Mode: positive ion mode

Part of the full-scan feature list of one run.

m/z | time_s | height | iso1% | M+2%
141.960 | 835 | 2.4e1 | - | -
143.961 | 835 | 5.9e1 | - | -
284.911 | 835 | 2.1e1 | - | -
418.239 | 836 | 1.5e1 | - | -
140.994 | 837 | 3.8e1 | - | -
112.518 | 837 | 3.2e1 | - | -
702.535 | 837 | 2.1e1 | - | -
417.245 | 838 | 5.5e1 | - | -
186.980 | 838 | 3.0e1 | - | -
614.471 | 838 | 1.5e1 | - | -
145.953 | 838 | 2.7e1 | - | -
101.070 | 838 | 2.4e1 | - | -
491.162 | 838 | 2.0e1 | - | -
600.413 | 838 | 1.6e1 | - | -
243.883 | 839 | 5.0e1 | - | -
508.329 | 840 | 2.7e1 | - | -
435.254 | 840 | 1.7e1 | - | -
634.413 | 840 | 1.6e1 | - | -
311.263 | 841 | 2.9e1 | - | -
618.414 | 841 | 1.7e1 | - | -
617.422 | 841 | 5.8e1 | - | -
600.406 | 841 | 4.6e1 | - | -
110.019 | 841 | 2.2e1 | - | -
383.262 | 841 | 1.5e1 | - | -
633.420 | 842 | 4.3e1 | - | -
182.961 | 842 | 3.1e1 | - | -
353.323 | 842 | 1.7e1 | - | -
839.588 | 842 | 1.6e1 | - | -
540.446 | 842 | 1.4e1 | - | -
284.909 | 843 | 2.4e1 | - | -
311.257 | 843 | 2.4e1 | - | -
491.153 | 844 | 1.9e1 | - | -
143.963 | 844 | 5.3e1 | - | -
140.998 | 844 | 4.9e1 | - | -
117.963 | 844 | 1.4e1 | - | -
156.991 | 844 | 1.3e1 | - | -
184.986 | 845 | 7.1e1 | - | -
141.985 | 845 | 4.0e1 | - | -
186.979 | 845 | 3.4e1 | - | -
243.881 | 845 | 4.4e1 | - | -
223.986 | 845 | 2.4e1 | - | -
418.249 | 845 | 1.5e1 | - | -
557.140 | 846 | 1.9e1 | - | -
245.224 | 847 | 7.8e1 | - | -
383.240 | 847 | 3.3e1 | - | -
457.218 | 847 | 2.3e1 | - | -
206.105 | 847 | 2.0e1 | - | -
413.197 | 847 | 1.8e1 | - | -
100.011 | 848 | 2.2e1 | - | -
101.069 | 849 | 2.5e1 | - | -
353.327 | 849 | 7.7e1 | - | -
397.383 | 849 | 4.1e1 | - | -
142.992 | 849 | 1.9e1 | - | -
195.140 | 850 | 1.7e1 | - | -
270.067 | 850 | 2.3e1 | - | -
209.155 | 850 | 2.3e1 | - | -
137.136 | 850 | 1.9e1 | - | -
746.560 | 850 | 1.8e1 | - | -
610.366 | 851 | 6.6e1 | - | -
617.410 | 851 | 4.2e1 | - | -
452.387 | 851 | 4.1e1 | - | -
109.102 | 851 | 3.7e1 | - | -
243.213 | 851 | 4.6e1 | - | -
435.071 | 851 | 3.4e1 | - | -
235.173 | 851 | 3.3e1 | - | -
309.098 | 851 | 3.2e1 | - | -
101.073 | 851 | 3.1e1 | - | -
123.119 | 851 | 2.8e1 | - | -
113.019 | 851 | 2.8e1 | - | -
618.405 | 851 | 2.7e1 | - | -
717.302 | 851 | 1.7e1 | - | -
948.511 | 851 | 1.4e1 | - | -
101.009 | 851 | 1.3e1 | - | -
332.142 | 852 | 4.6e1 | - | -
417.242 | 852 | 4.5e1 | - | -
658.511 | 852 | 2.0e1 | - | -
633.415 | 852 | 2.0e1 | - | -
746.542 | 853 | 1.4e1 | - | -
113.967 | 853 | 1.4e1 | - | -
693.453 | 854 | 5.2e1 | - | -
433.233 | 854 | 2.3e1 | - | -
741.423 | 854 | 2.1e1 | - | -
385.193 | 855 | 6.6e1 | - | -
813.388 | 855 | 6.3e1 | - | -
739.417 | 855 | 5.5e1 | 76 | -
143.963 | 855 | 4.9e1 | - | -
742.502 | 855 | 4.1e1 | - | -
243.884 | 855 | 4.8e1 | - | -
526.417 | 855 | 2.8e1 | - | -
649.393 | 856 | 3.1e1 | - | -
284.912 | 856 | 2.9e1 | - | -
433.242 | 858 | 4.8e1 | - | -
693.438 | 858 | 3.5e1 | - | -
767.377 | 858 | 3.4e1 | - | -
338.283 | 858 | 2.7e1 | - | -
352.320 | 859 | 7.5e1 | - | -
814.380 | 859 | 2.9e1 | - | -
245.227 | 860 | 5.5e1 | - | -
264.243 | 860 | 3.5e1 | - | -
769.374 | 860 | 2.8e1 | - | -
